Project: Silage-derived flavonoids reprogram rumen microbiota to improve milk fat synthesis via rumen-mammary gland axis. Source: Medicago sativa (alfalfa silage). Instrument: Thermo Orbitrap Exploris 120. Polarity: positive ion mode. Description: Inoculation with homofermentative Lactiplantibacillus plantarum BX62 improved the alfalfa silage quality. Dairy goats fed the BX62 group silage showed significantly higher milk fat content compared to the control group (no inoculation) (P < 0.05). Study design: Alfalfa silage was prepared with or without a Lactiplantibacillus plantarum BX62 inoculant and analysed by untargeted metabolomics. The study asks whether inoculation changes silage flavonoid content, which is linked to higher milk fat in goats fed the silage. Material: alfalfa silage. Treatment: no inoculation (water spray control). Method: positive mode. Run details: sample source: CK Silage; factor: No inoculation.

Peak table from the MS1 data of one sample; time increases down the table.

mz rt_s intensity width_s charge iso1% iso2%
84.081 2 1.4e7 2 - - -
84.081 16 1.3e7 6 - - -
82.537 18 3.7e7 1 - - -
143.019 18 2.1e7 1 - - -
125.025 18 1.2e7 1 - - -
98.975 18 1.2e7 4 - - -
73.532 18 1.6e8 1 - - -
100.024 18 1.7e7 1 - - -
82.014 19 5.5e7 1 - - -
201.097 19 3.1e7 2 1 10 15
184.045 19 1.5e8 3 1 10 14
143.055 19 1.3e8 2 1 3 14
119.019 19 8.0e7 2 1 2 13
123.040 19 3.7e7 2 1 5 16
124.024 19 2.4e8 3 1 4 14
184.082 19 2.2e8 3 1 11 15
203.076 19 1.7e8 3 1 13 14
161.066 19 1.5e8 3 - - -
142.035 19 1.5e8 3 1 2 14
101.008 19 1.3e8 3 1 2 14
203.113 19 1.2e8 3 1 12 13
165.051 19 7.8e7 3 1 3 15
161.029 19 7.7e7 3 - - -
98.975 19 3.4e7 2 1 2 -
125.025 19 3.1e7 3 1 7 4
74.033 19 2.4e7 2 - - -
163.063 19 2.2e7 3 1 7 -
159.033 19 1.9e7 3 1 6 -
143.036 19 1.7e7 3 1 11 -
102.009 19 1.7e7 3 1 8 -
162.066 19 1.6e7 3 1 16 9
82.998 19 1.5e7 3 1 12 13
326.093 19 1.5e7 2 1 32 23
467.022 19 1.4e7 2 - - -
327.007 19 1.4e7 2 1 26 12
221.087 19 1.2e7 2 1 14 18
163.027 19 1.1e7 3 - - -
343.021 19 1.0e7 2 - - -
82.537 20 2.3e8 1 1 1 -
82.014 20 1.3e8 2 1 2 14
74.530 20 8.2e7 3 - - -
261.030 20 7.5e7 2 1 28 28
303.077 20 7.2e7 2 1 31 27
243.020 20 6.9e7 2 1 25 27
285.067 20 5.8e7 2 1 28 25
143.019 20 5.5e7 2 1 11 15
70.013 20 5.3e7 2 - - -
71.029 20 4.3e7 2 - - -
81.520 20 4.3e7 2 - - -
100.024 20 4.0e7 2 1 13 15
266.036 20 3.6e7 2 1 28 28
140.002 20 3.1e7 3 1 4 -
325.010 20 3.1e7 2 - - -
258.997 20 2.9e7 2 1 18 12
284.046 20 2.7e7 2 1 31 30
345.124 20 2.1e7 2 1 37 28
240.987 20 2.0e7 2 1 13 13
94.045 20 1.6e7 1 - - -
225.009 20 1.5e7 2 1 25 25
158.996 20 1.4e7 3 - - -
144.056 20 1.3e7 3 1 13 7
326.012 20 1.3e7 2 - - -
97.991 20 1.2e7 2 - - -
83.039 20 1.2e7 2 - - -
90.526 20 1.1e7 2 - - -
120.020 20 1.0e7 3 1 8 -
301.044 20 1.0e7 2 1 22 52
73.532 20 6.5e8 2 1 0 -
74.530 20 9.4e7 3 - - -
74.032 20 7.0e7 2 - - -
83.536 20 3.8e7 2 - - -
83.037 20 2.9e7 2 - - -
83.014 20 1.6e7 3 - - -
82.537 20 2.6e8 2 1 1 -
147.113 20 5.9e7 2 1 6 -
133.097 20 1.9e7 2 1 6 -
73.532 21 3.2e8 2 1 0 -
233.050 21 1.3e7 2 - - -
216.035 21 1.3e7 2 1 12 14
278.952 21 1.1e7 2 1 16 29
104.071 21 2.8e7 2 - - -
112.896 21 1.2e7 1 - - -
104.107 22 2.1e8 1 1 5 -
221.186 22 3.1e7 2 1 11 -
208.973 22 2.6e7 2 1 4 15
226.972 22 2.5e7 2 1 6 14
136.940 22 1.2e7 2 - - -
165.967 22 1.2e7 2 - - -
166.951 22 2.2e7 2 - - -
203.032 22 2.1e7 3 1 7 8
142.026 22 1.9e7 2 1 4 -
233.042 23 1.7e8 2 1 8 7
156.042 23 9.5e7 3 1 5 7
212.113 23 1.8e7 2 - - -
191.982 23 1.6e7 1 - - -
176.011 23 3.5e7 2 1 8 7
154.026 23 3.4e7 2 1 5 9
105.110 23 1.7e7 3 - - -
182.057 23 2.2e9 2 1 7 7
247.201 23 3.2e8 4 1 13 1
299.137 23 4.5e7 2 1 12 7
325.152 24 6.2e8 2 1 16 7
196.073 24 1.7e8 2 1 8 7
226.092 24 4.7e7 2 1 13 14
73.532 24 3.2e7 2 - - -
277.077 24 2.5e7 2 1 17 15
198.061 24 2.0e7 2 1 14 23
175.045 24 1.8e7 2 1 9 17
166.084 24 1.7e7 2 - - -
144.102 24 1.2e9 3 1 8 -
287.196 24 1.5e8 3 1 16 1
339.168 24 6.9e7 2 1 17 7
72.081 24 4.3e7 1 1 10 -
242.070 24 2.5e7 2 1 12 -
200.077 24 1.8e7 2 - - -
309.178 24 1.4e7 2 1 18 -
184.081 24 1.2e7 2 1 12 14
272.080 24 1.1e7 2 - - -
158.117 25 1.5e8 3 1 8 -
289.212 25 2.2e7 3 1 14 -
189.007 25 2.0e7 2 - - -
173.029 25 1.4e7 2 - - -
146.117 25 1.3e7 4 - - -
118.086 25 2.2e8 4 1 5 -
86.096 25 1.5e8 1 - - -
104.070 25 1.1e8 4 1 4 -
72.081 25 7.4e7 1 1 5 -
261.217 25 6.3e7 3 1 14 -
130.086 25 3.8e7 4 1 7 7
87.044 25 2.5e7 8 - - -
175.108 25 2.1e7 3 1 7 -
86.060 25 2.0e7 8 - - -
213.063 25 1.2e7 3 - - -
70.065 25 1.1e7 7 - - -
214.092 25 1.0e7 3 1 13 14
116.070 25 1.8e8 7 1 5 -
301.212 25 2.9e7 4 1 16 -
217.118 25 2.0e7 4 1 11 -
247.129 25 1.3e7 5 1 12 -
307.132 25 1.2e7 6 - - -
260.080 25 1.1e7 2 1 12 -
150.058 26 3.8e7 4 - - -
190.012 26 3.4e7 5 1 5 8
175.001 26 1.7e7 3 - - -
261.144 26 1.2e7 3 1 11 -
269.161 26 1.1e7 15 1 14 -
152.057 26 1.7e7 7 - - -
432.238 26 1.3e7 2 1 22 -
403.192 26 2.1e7 2 1 28 15
132.102 27 1.8e9 4 1 0 -
86.096 27 5.2e8 2 1 5 -
121.065 27 4.3e8 7 1 9 -
138.091 27 2.4e8 7 1 9 -
133.105 27 1.2e8 4 1 2 -
288.075 27 3.4e7 3 1 13 -
419.170 27 2.8e7 2 1 18 -
189.123 27 2.7e7 4 1 8 -
270.145 27 1.7e7 4 1 12 -
272.098 27 1.6e7 3 1 16 14
217.154 27 1.4e7 3 1 10 -
231.035 27 1.1e7 4 1 12 -
326.207 27 3.9e7 3 - - -
275.007 27 2.7e7 2 1 8 -
156.077 27 2.4e7 12 1 7 -
259.030 27 1.7e7 2 1 16 19
358.197 27 1.1e7 2 1 20 -
229.154 27 1.1e8 3 1 11 -
265.058 27 1.4e7 2 1 10 -
104.071 28 8.8e7 5 - - -
231.170 28 1.6e7 4 1 12 -
253.095 28 2.4e7 3 1 11 7
90.055 28 1.6e7 13 - - -
215.139 28 1.6e8 3 1 10 1
81.520 29 4.6e7 3 - - -
82.537 30 1.8e7 7 - - -
73.532 30 3.9e7 7 - - -
136.062 30 1.5e8 4 1 6 -
312.192 31 1.5e7 4 1 16 -
81.520 31 7.5e7 6 - - -
70.013 31 4.1e7 8 - - -
90.526 31 1.9e7 8 - - -
204.042 31 1.8e7 5 1 11 -
294.065 31 1.1e7 5 1 15 -
322.060 32 2.1e7 5 1 17 -
140.002 34 1.8e7 7 - - -
275.007 34 1.1e7 5 1 10 -
198.007 34 1.0e7 7 1 7 -
270.145 37 2.2e7 3 1 14 -
369.112 37 1.8e7 2 1 21 -
264.054 37 1.6e7 4 - - -
166.086 37 2.6e9 3 1 10 -
120.081 37 3.9e8 3 1 9 1
215.139 37 3.5e8 2 1 11 1
229.154 37 2.2e8 3 1 12 1
534.191 37 4.7e7 2 1 30 7
231.170 37 4.3e7 5 1 13 -
103.054 37 2.7e7 3 1 7 -
204.042 37 2.5e7 3 1 10 7
392.182 37 2.3e7 2 1 21 -
342.202 37 2.2e7 3 1 14 -
518.214 37 2.0e7 2 1 39 14
331.165 37 1.9e7 2 1 18 -
314.171 37 1.6e7 2 1 12 19
131.049 37 1.4e7 3 1 9 -
284.160 37 1.3e7 2 1 11 -
253.095 37 1.2e7 2 1 11 -
149.060 37 1.1e7 3 1 11 -
105.070 37 2.7e8 2 1 8 -
237.121 37 1.9e7 2 1 10 -
252.109 37 1.7e7 3 1 7 -
122.096 38 3.3e8 3 1 9 -
188.068 38 3.1e7 3 1 10 -
237.087 38 1.6e7 4 1 15 -
295.165 38 1.3e7 4 1 17 -
189.160 38 2.0e7 35 1 11 -
312.192 39 2.6e7 4 1 15 -
208.100 39 1.3e7 3 1 9 -
86.096 40 5.2e7 2 - - -
81.520 41 2.5e7 2 - - -
279.134 41 2.1e7 4 1 16 -
72.081 41 1.8e7 9 - - -
84.081 42 1.9e7 12 - - -
81.520 42 2.5e7 10 - - -
116.071 43 3.0e7 7 - - -
220.118 43 1.7e7 4 1 10 23
86.096 44 4.3e7 8 - - -
103.123 45 1.3e7 28 - - -
326.207 45 4.1e7 34 1 17 -
84.081 47 2.1e7 5 - - -
116.071 48 2.0e7 6 - - -
245.099 51 1.5e7 6 1 9 -
84.081 52 2.3e7 18 - - -
86.096 54 3.2e7 5 - - -
116.070 54 1.9e7 4 - - -
81.520 57 1.1e7 13 - - -
188.070 59 9.3e8 13 1 12 -
205.097 60 6.2e8 13 1 12 1
227.079 60 4.1e7 12 1 14 -
409.187 60 2.9e7 10 1 26 4
146.060 60 1.8e7 13 - - -
170.060 60 1.3e7 12 - - -
103.123 60 1.0e7 23 - - -
116.070 60 1.5e7 4 - - -
200.047 64 1.7e7 13 1 10 34
127.039 64 2.4e7 12 1 7 -
116.070 64 1.4e7 9 - - -
86.096 70 2.0e7 2 - - -
84.081 71 1.9e7 2 - - -
116.071 72 1.2e7 4 - - -
84.081 73 1.9e7 5 - - -
86.096 80 1.5e7 3 - - -
86.096 81 1.4e7 1 - - -
86.096 85 1.4e7 6 - - -
84.081 86 1.7e7 3 - - -
84.081 88 1.5e7 2 - - -
84.081 89 1.6e7 2 - - -
84.081 92 1.6e7 10 - - -
86.096 97 1.2e7 5 - - -
86.096 100 1.1e7 8 - - -
86.096 108 1.0e7 2 - - -
84.081 113 1.5e7 1 - - -
84.081 114 1.5e7 3 - - -
84.081 116 1.5e7 2 - - -
84.081 117 1.6e7 3 - - -
84.081 124 1.6e7 7 - - -
84.081 127 1.8e7 2 - - -
84.081 129 1.8e7 3 - - -
155.974 132 2.5e7 110 - - -
222.116 134 4.8e7 14 1 10 5
84.081 136 2.6e7 5 - - -
305.157 138 2.7e7 5 1 13 2
283.175 138 1.4e7 5 1 13 2
304.166 138 1.4e7 9 1 16 25
300.202 138 1.1e7 5 1 13 4
101.023 141 1.1e7 5 1 4 -
326.207 141 1.8e7 14 1 18 2
169.047 141 1.0e7 5 1 7 -
393.166 143 1.2e7 4 1 21 4
84.081 144 3.2e7 2 - - -
84.081 145 3.5e7 2 - - -
217.097 146 5.7e7 6 1 15 1
349.183 147 7.4e7 3 1 15 3
344.228 147 7.2e7 3 1 16 2
327.201 147 3.0e7 3 1 16 3
365.157 147 2.8e7 3 1 17 6
225.150 148 2.6e7 5 1 10 -
81.520 149 1.1e7 55 - - -
231.113 150 6.1e7 4 1 14 1
214.086 150 1.2e7 4 1 14 -
393.209 151 8.9e7 3 1 19 3
409.183 151 3.9e7 3 1 16 6
388.254 151 1.1e8 3 1 18 3
188.070 151 3.6e7 11 1 12 -
261.087 151 3.3e7 11 1 14 1
371.227 151 3.1e7 3 1 19 3
215.081 152 1.5e7 9 1 12 -
367.150 154 2.5e7 4 1 16 2
335.124 154 1.5e7 4 1 16 -
389.132 154 1.1e7 4 1 20 -
263.139 155 1.2e8 4 1 15 -
432.280 155 1.1e8 3 1 21 4
437.236 155 7.5e7 3 1 21 4
453.210 155 3.6e7 3 1 21 7
415.254 155 2.6e7 3 1 21 3
243.134 155 1.8e7 8 1 12 -
279.170 156 4.6e7 5 1 16 -
318.181 156 2.0e7 4 1 18 2
84.081 157 5.2e7 3 - - -
80.049 157 1.5e7 20 - - -
459.280 157 1.8e7 3 1 23 5
476.307 158 7.7e7 3 1 23 4
481.262 158 5.3e7 3 1 22 4
497.236 158 2.6e7 3 1 23 8
360.192 158 8.0e7 3 1 20 2
333.167 158 2.0e7 7 1 15 2
84.081 159 5.3e7 4 - - -
231.113 159 2.3e7 3 - - -
520.333 160 5.1e7 3 1 24 5
525.288 160 3.5e7 3 1 24 5
377.145 160 3.0e7 3 1 19 3
541.262 160 1.7e7 3 1 25 -
277.104 160 3.1e7 3 1 13 -
503.306 160 1.2e7 3 1 25 6
543.241 161 3.4e7 3 1 26 5
538.286 161 3.2e7 3 1 26 5
399.202 162 2.5e7 4 1 25 -
564.359 162 2.8e7 3 1 27 6
569.314 162 1.8e7 3 1 26 6
252.086 162 3.5e7 8 1 12 2
274.068 162 2.9e7 8 1 14 1
206.081 162 1.4e7 7 1 11 -
86.096 162 1.3e7 12 - - -
409.183 163 1.5e7 3 1 22 -
189.127 163 1.2e7 3 1 14 -
102.091 163 1.1e7 3 - - -
84.081 164 5.8e7 3 - - -
174.112 164 3.4e7 5 1 9 -
302.150 164 3.0e7 3 1 19 2
196.094 164 2.5e7 5 1 9 -
220.169 164 1.5e7 5 1 17 -
608.385 164 1.5e7 3 1 30 7
209.153 164 3.4e7 4 1 14 -
595.166 164 1.5e7 3 1 30 8
232.118 164 3.9e7 9 1 11 1
279.170 164 1.4e7 3 1 16 -
422.195 165 9.1e7 5 1 20 3
254.100 165 4.0e7 8 1 11 2
214.107 165 1.1e7 8 1 10 -
209.117 167 1.4e7 4 1 14 -
211.144 167 1.2e7 3 1 12 -
236.150 168 5.3e7 3 1 11 -
249.110 168 2.1e7 4 1 13 -
84.081 168 6.1e7 6 - - -
565.156 168 2.1e7 3 1 29 7
227.127 169 1.6e7 3 1 12 -
204.123 171 4.7e7 5 1 9 -
226.105 171 3.5e7 5 1 10 -
266.102 171 2.4e7 5 1 14 -
288.084 171 1.6e7 5 1 13 -
301.126 171 1.1e7 3 1 13 -
449.108 171 1.1e7 3 1 23 5
535.145 174 1.5e7 3 1 29 7
399.141 174 2.5e7 3 1 22 -
352.179 174 1.6e7 7 1 16 3
341.138 174 1.1e7 3 1 21 -
207.138 175 1.4e7 5 1 15 -
197.117 175 1.8e7 3 1 13 -
189.127 175 1.6e7 3 1 14 -
373.128 176 1.2e7 4 1 22 -
413.121 176 2.3e7 3 1 22 -
264.126 176 1.8e7 3 1 13 7
399.202 177 1.7e8 3 1 23 3
260.089 178 1.9e7 4 1 12 -
291.097 178 5.1e7 7 1 15 -
238.107 178 4.4e7 4 1 13 1
313.079 178 2.3e7 7 1 14 -
266.142 178 1.8e7 3 1 10 5
80.049 178 1.6e7 60 1 7 -
218.211 179 2.7e8 3 1 13 1
271.151 180 5.4e7 3 1 13 1
213.148 180 1.7e7 3 1 12 -
249.169 180 1.6e7 3 1 13 -
209.153 180 7.8e7 5 1 14 1
366.213 180 4.0e7 3 1 18 2
429.152 180 2.7e7 3 1 24 -
209.081 180 1.6e7 3 1 12 -
262.237 181 1.2e8 3 1 15 1
174.185 181 2.8e7 3 1 12 -
295.188 182 2.7e7 6 1 16 -
191.143 182 2.1e7 5 1 16 -
84.081 182 7.9e7 4 - - -
306.264 182 2.1e7 3 1 18 -
197.117 183 6.3e7 2 1 12 -
84.081 185 7.9e7 2 - - -
380.193 185 1.3e7 3 1 17 -
364.198 186 1.3e7 5 1 14 -
341.138 186 1.2e7 5 1 23 -
84.081 187 8.4e7 2 - - -
507.114 187 2.3e7 3 1 25 5
327.159 187 1.6e7 3 1 21 -
